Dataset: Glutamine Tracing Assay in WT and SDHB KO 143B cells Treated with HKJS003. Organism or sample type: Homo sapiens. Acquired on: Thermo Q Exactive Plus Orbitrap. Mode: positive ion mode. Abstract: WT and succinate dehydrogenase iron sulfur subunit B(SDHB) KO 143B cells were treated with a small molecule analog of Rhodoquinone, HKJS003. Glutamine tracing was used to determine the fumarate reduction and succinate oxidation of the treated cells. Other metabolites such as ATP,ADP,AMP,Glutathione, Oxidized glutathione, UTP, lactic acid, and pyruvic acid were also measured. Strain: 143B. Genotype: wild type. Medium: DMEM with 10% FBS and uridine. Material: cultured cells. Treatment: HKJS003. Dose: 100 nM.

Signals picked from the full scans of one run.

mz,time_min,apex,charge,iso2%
166.053,7.29,3.9e6,1,5
175.108,7.29,1.3e6,1,-
188.035,7.29,7.5e5,1,5
203.053,7.29,4.8e5,-,-
83.061,7.31,5.1e5,-,-
74.097,7.33,1.4e7,-,-
113.108,7.33,1.7e6,-,-
90.092,7.33,7.0e5,-,-
131.163,7.41,7.6e5,-,-
269.040,7.41,5.7e5,-,-
86.097,7.41,5.5e5,-,-
247.058,7.43,1.5e6,1,-
139.123,7.43,1.0e6,-,-
168.077,7.43,6.0e5,1,-
75.101,7.43,5.4e5,-,-
74.097,7.60,1.3e7,-,-
713.067,7.60,1.1e6,1,78
711.070,7.60,8.3e5,1,-
338.050,7.60,5.7e5,-,-
446.054,7.60,5.2e5,-,-
717.061,7.60,5.2e5,-,-
340.047,7.60,4.9e5,-,-
444.057,7.60,4.7e5,-,-
72.081,7.62,7.4e5,-,-
212.095,7.67,1.3e7,-,-
214.091,7.67,6.2e5,-,-
289.157,7.70,9.9e5,-,-
139.123,7.72,1.2e6,-,-
205.068,7.72,6.4e5,-,-
75.100,7.74,7.4e5,-,-
113.108,7.77,1.8e6,-,-
72.081,7.77,8.9e5,-,-
247.140,7.77,5.2e5,-,-
121.069,7.79,1.9e6,1,-
164.029,7.79,1.3e6,1,-
263.074,7.79,5.8e5,1,-
110.072,7.79,5.7e5,-,-
260.172,7.79,5.1e5,1,-
120.066,7.84,4.7e7,1,1
102.055,7.84,9.6e6,1,-
234.077,7.84,5.1e6,1,4
88.076,7.84,3.9e6,-,-
203.053,7.84,1.2e6,1,-
250.051,7.84,9.5e5,1,9
391.102,7.84,7.0e5,1,-
380.151,7.84,5.2e5,1,-
213.099,7.86,1.1e6,-,-
251.124,7.86,1.0e6,1,-
335.095,7.86,9.9e5,1,-
214.067,7.86,5.6e5,-,-
136.062,7.86,5.1e5,-,-
74.061,7.89,8.0e6,1,-
110.072,7.89,2.7e6,1,-
104.107,7.89,1.2e6,-,-
90.055,7.89,9.4e5,-,-
132.077,7.91,1.1e8,-,-
118.087,7.94,7.7e6,-,-
146.165,7.94,2.0e6,-,-
280.092,7.96,3.7e7,1,1
72.081,7.96,9.4e5,-,-
491.180,7.96,7.9e5,-,-
225.173,7.96,5.8e5,-,-
296.066,7.98,4.8e6,1,7
132.066,7.98,3.9e6,1,-
88.076,7.98,3.6e6,-,-
133.074,7.98,3.0e6,-,-
111.092,7.98,1.6e6,-,-
114.067,7.98,1.6e6,-,-
269.095,7.98,9.5e5,2,-
221.019,7.98,8.3e5,-,-
397.646,8.01,1.4e6,2,-
86.061,8.01,4.9e5,-,-
537.195,8.03,1.5e7,1,4
526.198,8.03,6.1e6,2,-
553.169,8.03,1.3e6,1,-
665.746,8.03,5.3e5,-,-
258.110,8.05,4.2e8,1,1
132.077,8.05,3.4e8,1,-
133.080,8.05,1.5e7,1,-
90.055,8.05,1.0e7,1,-
104.107,8.05,8.8e6,1,-
133.074,8.05,3.7e6,1,-
284.106,8.05,2.8e6,1,-
362.084,8.05,2.4e6,1,-
654.749,8.05,2.2e6,2,-
89.055,8.05,2.1e6,-,-
794.298,8.05,2.1e6,1,-
114.067,8.05,2.1e6,-,-
184.073,8.05,1.7e6,-,-
259.107,8.05,1.4e6,-,-
262.103,8.05,1.4e6,2,-
336.087,8.05,1.4e6,-,-
86.097,8.05,8.3e5,-,-
361.087,8.05,6.3e5,-,-
283.110,8.05,6.2e5,-,-
91.052,8.08,1.4e6,-,-
125.000,8.08,9.1e5,-,-
515.213,8.10,2.3e7,1,3
389.179,8.10,2.5e6,1,-
132.081,8.10,1.5e6,-,-
258.133,8.10,6.5e5,-,-
132.086,8.10,5.4e5,-,-
89.055,8.13,2.0e7,-,-
258.121,8.13,1.7e6,-,-
130.050,8.15,1.0e7,-,-
129.066,8.15,2.5e6,-,-
136.076,8.15,1.6e6,-,-
258.092,8.15,1.1e6,-,-
446.159,8.15,9.2e5,1,-
132.069,8.15,7.3e5,-,-
74.097,8.17,2.1e7,-,-
90.055,8.17,4.1e6,-,-
139.123,8.17,1.7e6,1,-
83.061,8.17,7.2e5,-,-
316.140,8.17,6.7e5,-,-
348.070,8.17,6.0e5,-,-
405.209,8.20,7.0e5,-,-
176.069,8.22,3.8e6,-,-
136.058,8.22,2.5e6,-,-
136.077,8.22,1.6e6,-,-
88.058,8.22,7.2e5,-,-
130.050,8.24,1.9e7,1,-
107.079,8.24,1.1e7,-,-
126.022,8.24,8.5e6,1,-
154.092,8.24,3.9e6,1,96
136.068,8.24,3.3e6,1,101
135.067,8.24,3.0e6,-,-
154.079,8.24,1.9e6,-,-
154.074,8.24,1.4e6,-,-
136.052,8.24,1.3e6,-,-
154.100,8.24,1.2e6,-,-
154.098,8.24,1.2e6,-,-
72.081,8.24,1.1e6,-,-
136.072,8.24,1.1e6,-,-
154.067,8.24,6.5e5,-,-
136.047,8.24,5.6e5,-,-
180.103,8.24,5.5e5,-,-
154.025,8.24,5.0e5,-,-
136.012,8.24,4.7e5,-,-
89.055,8.27,1.2e8,-,-
135.061,8.27,2.1e7,-,-
88.052,8.27,4.6e6,-,-
170.058,8.27,3.6e6,-,-
110.072,8.27,2.6e6,-,-
307.167,8.27,7.8e5,-,-
82.052,8.27,6.4e5,-,-
154.087,8.29,6.1e8,1,1
136.064,8.29,5.0e8,1,1
177.090,8.29,3.3e7,1,1
153.084,8.29,2.8e7,-,-
147.076,8.29,2.1e7,1,-
153.090,8.29,7.6e6,-,-
664.116,8.29,6.5e6,1,7
84.045,8.29,4.1e6,1,-
107.066,8.29,2.5e6,-,-
152.081,8.29,1.9e6,-,-
134.057,8.29,1.8e6,-,-
110.027,8.29,1.2e6,-,-
171.076,8.29,1.1e6,-,-
332.562,8.29,4.6e5,-,-
107.079,8.31,1.1e7,-,-
176.087,8.31,1.5e6,-,-
130.082,8.31,1.1e6,-,-
83.060,8.31,9.8e5,-,-
137.068,8.31,6.0e5,-,-
136.059,8.34,2.5e6,-,-
123.056,8.34,1.9e6,1,-
146.092,8.34,1.6e6,-,-
89.059,8.34,7.7e5,-,-
154.071,8.34,6.8e5,-,-
89.043,8.36,4.8e5,-,-
89.055,8.41,1.1e8,-,-
176.069,8.41,7.8e6,-,-
158.059,8.41,8.6e5,-,-
90.092,8.41,8.6e5,-,-
157.080,8.41,8.5e5,-,-
158.046,8.41,6.2e5,-,-
104.107,8.43,7.1e5,-,-
192.043,8.43,5.5e5,-,-
234.077,8.46,8.2e5,-,-
195.088,8.46,7.0e5,-,-
198.051,8.46,6.3e5,-,-
196.085,8.46,4.6e5,-,-
146.165,8.48,2.1e6,1,-
88.058,8.48,5.2e5,-,-
100.113,8.50,6.9e5,-,-
74.097,8.55,1.8e7,-,-
90.055,8.55,4.0e6,-,-
131.163,8.55,8.0e5,-,-
144.982,8.55,5.5e5,-,-
335.090,8.57,4.3e6,-,-
330.073,8.57,3.0e6,1,5
361.183,8.57,1.1e6,1,23
156.077,8.60,1.9e7,1,-
118.087,8.60,9.1e6,-,-
110.072,8.60,4.5e6,1,-
88.076,8.60,4.2e6,-,-
336.087,8.60,2.3e6,-,-
113.108,8.60,2.3e6,-,-
315.102,8.60,1.8e6,1,3
131.047,8.60,1.3e6,-,-
104.071,8.60,1.1e6,-,-
227.114,8.60,1.1e6,1,-
147.076,8.60,1.1e6,-,-
83.061,8.60,7.7e5,-,-
313.108,8.62,3.2e7,-,-
308.091,8.62,2.3e7,1,5
74.097,8.62,2.0e7,-,-
314.105,8.62,1.8e7,1,4
309.088,8.62,5.1e6,-,-
106.051,8.62,1.7e6,-,-
179.049,8.62,1.4e6,1,-
311.102,8.62,1.4e6,-,-
312.105,8.62,1.3e6,-,-
155.081,8.62,5.3e5,-,-
85.042,8.65,2.1e6,-,-
351.064,8.65,8.8e5,-,-
346.047,8.65,6.1e5,-,-
312.098,8.65,5.0e5,-,-
110.072,8.67,4.4e6,1,-
153.071,8.67,2.5e6,-,-
135.061,8.67,1.6e6,-,-
331.069,8.67,7.7e5,-,-
212.095,8.69,9.0e6,1,4
152.074,8.69,5.2e6,-,-
176.093,8.69,2.7e6,1,-
106.050,8.69,1.7e6,-,-
103.052,8.69,8.4e5,-,-
136.051,8.69,5.3e5,-,-
153.077,8.72,1.1e8,1,1
154.074,8.72,7.1e7,-,-
135.067,8.72,3.6e7,-,-
88.058,8.72,2.5e7,-,-
148.061,8.72,2.4e7,1,8
89.055,8.72,1.8e7,-,-
149.058,8.72,1.4e7,1,9
130.050,8.72,8.0e6,1,8
106.069,8.72,7.4e6,-,-
151.071,8.72,5.7e6,-,-
84.045,8.72,4.8e6,1,5
131.047,8.72,4.7e6,1,9
107.066,8.72,4.4e6,-,-
152.068,8.72,3.7e6,-,-
216.063,8.72,2.7e6,1,-
133.060,8.72,2.1e6,-,-
102.055,8.72,1.7e6,1,27
86.097,8.72,1.0e6,-,-
87.049,8.72,9.6e5,-,-
87.055,8.72,9.0e5,-,-
238.045,8.72,5.2e5,-,-
399.144,8.74,6.2e6,1,15
134.063,8.74,1.7e6,-,-
86.052,8.74,1.5e6,-,-
134.057,8.74,1.3e6,-,-
402.135,8.74,6.9e5,-,-
171.077,8.74,6.7e5,-,-
246.156,8.74,5.0e5,-,-
262.051,8.76,6.3e6,1,4
125.000,8.76,1.5e6,-,-
159.077,8.76,1.3e6,1,-
206.055,8.79,5.4e6,1,-
139.123,8.79,1.9e6,-,-
176.103,8.79,1.3e6,-,-
222.029,8.79,1.1e6,-,-
132.102,8.79,1.0e6,-,-
184.100,8.79,7.0e5,-,-
184.090,8.79,6.3e5,-,-
184.051,8.79,5.6e5,-,-
184.065,8.81,3.2e6,-,-
184.085,8.81,1.2e6,-,-
104.107,8.81,1.2e6,-,-
395.161,8.81,9.8e5,1,-
184.058,8.81,5.4e5,-,-
582.210,8.81,5.0e5,1,-
166.026,8.83,5.6e5,-,-
339.108,8.83,4.8e5,-,-
96.081,8.83,4.7e5,-,-
367.139,8.86,1.0e8,1,2
86.097,8.86,2.0e6,1,-
125.000,8.86,1.9e6,-,-
104.107,8.86,1.4e6,1,-
98.985,8.86,6.6e5,-,-
184.073,8.88,4.4e8,1,1
427.106,8.88,3.3e6,1,-
389.122,8.88,2.4e6,1,-
185.071,8.88,1.5e6,-,-
162.076,8.88,9.9e5,-,-
572.188,8.88,9.3e5,1,-
733.272,8.88,5.0e5,-,-
550.206,8.90,5.4e6,1,4
75.100,8.93,1.0e6,-,-
113.108,9.00,2.1e6,-,-
74.097,9.02,1.8e7,-,-
428.037,9.02,4.6e5,-,-
123.041,9.07,1.1e6,-,-
88.076,9.10,4.1e6,-,-
395.109,9.10,1.1e6,1,-
212.043,9.12,1.2e7,1,1
136.064,9.12,3.2e6,-,-
139.123,9.12,1.9e6,-,-
611.093,9.12,6.9e5,1,-
258.110,9.12,6.7e5,1,-
132.077,9.12,4.8e5,-,-
608.089,9.14,3.1e6,1,14
114.067,9.14,1.2e6,1,-
74.097,9.17,1.8e7,-,-
136.064,9.17,2.6e6,-,-
204.087,9.17,2.4e6,1,4
138.055,9.17,1.2e6,1,-
205.084,9.17,9.6e5,1,-
405.010,9.17,6.1e5,1,-
139.052,9.17,4.7e5,-,-
118.087,9.22,7.1e6,-,-
88.076,9.22,4.5e6,-,-
111.092,9.22,1.7e6,-,-
72.081,9.22,9.8e5,-,-
90.092,9.22,8.6e5,-,-
74.097,9.24,2.0e7,-,-
139.123,9.26,1.8e6,-,-
114.067,9.31,1.1e6,-,-
100.113,9.31,7.1e5,-,-
156.077,9.34,4.3e6,1,1
277.140,9.36,3.2e6,1,2
282.156,9.36,1.8e6,1,-
299.122,9.38,5.8e5,1,-
83.061,9.38,5.4e5,-,-
110.072,9.41,1.1e6,1,-
136.064,9.43,2.6e6,-,-
146.165,9.43,1.5e6,1,-
258.110,9.43,6.2e5,-,-
123.041,9.46,1.2e6,-,-
232.141,9.46,9.2e5,1,15
114.067,9.46,7.1e5,-,-
72.081,9.48,1.0e6,-,-
115.123,9.53,7.9e5,-,-
132.102,9.53,7.6e5,-,-
104.107,9.53,6.0e5,-,-
100.113,9.55,6.4e5,-,-
74.097,9.58,1.8e7,-,-
335.074,9.60,5.7e5,1,-
114.092,9.63,6.6e5,-,-
245.057,9.63,4.6e5,1,-
223.075,9.65,5.3e6,1,4
113.108,9.70,2.3e6,-,-
139.123,9.70,1.9e6,-,-
72.081,9.70,9.6e5,-,-
114.092,9.70,6.4e5,-,-
74.097,9.72,2.0e7,1,-
114.067,9.75,5.4e5,-,-
74.097,9.77,1.8e7,1,-
132.102,9.77,6.9e5,-,-
104.107,9.84,4.6e6,-,-
508.004,9.91,2.2e6,1,14
123.041,9.91,8.4e5,-,-
90.092,9.91,8.1e5,-,-
72.081,9.94,8.7e5,-,-
584.089,9.96,1.2e6,1,5
114.092,9.96,6.0e5,-,-
104.107,9.99,1.3e7,1,-
405.010,9.99,2.0e6,1,3
422.036,9.99,8.4e5,1,-
90.092,10.04,8.7e5,-,-
100.113,10.04,6.6e5,-,-
114.067,10.04,5.2e5,-,-
104.107,10.08,1.5e7,1,-
139.123,10.11,1.8e6,-,-
132.102,10.18,6.7e5,-,-
283.019,10.23,9.1e5,1,-
90.092,10.23,7.9e5,-,-
127.039,10.23,5.8e5,1,-
131.163,10.23,5.6e5,-,-
225.016,10.23,5.2e5,-,-
74.097,10.25,1.9e7,-,-
350.156,10.25,7.8e5,1,-
305.098,10.25,7.8e5,1,5
139.123,10.30,1.7e6,-,-
122.072,10.33,7.8e5,-,-
265.112,10.35,2.5e6,1,5
397.165,10.42,7.0e5,1,-
90.092,10.47,8.1e5,-,-
114.092,10.47,6.1e5,-,-
203.150,10.52,1.1e6,1,-
242.642,10.54,8.0e5,2,-
100.113,10.57,6.1e5,-,-
74.097,10.64,1.8e7,-,-
72.081,10.64,9.2e5,-,-
139.123,10.67,1.7e6,-,-
100.113,10.67,6.0e5,-,-
114.092,10.69,6.4e5,-,-
132.102,10.71,5.9e5,-,-
74.097,10.76,1.7e7,-,-
115.123,10.76,7.6e5,-,-
618.176,10.79,5.8e5,-,-
624.190,10.79,5.1e5,1,14
619.174,10.81,5.2e5,1,11
74.097,10.84,1.7e7,-,-
139.123,10.88,1.8e6,-,-
74.097,10.91,1.8e7,-,-
113.108,10.91,2.2e6,-,-
131.163,10.91,5.6e5,-,-
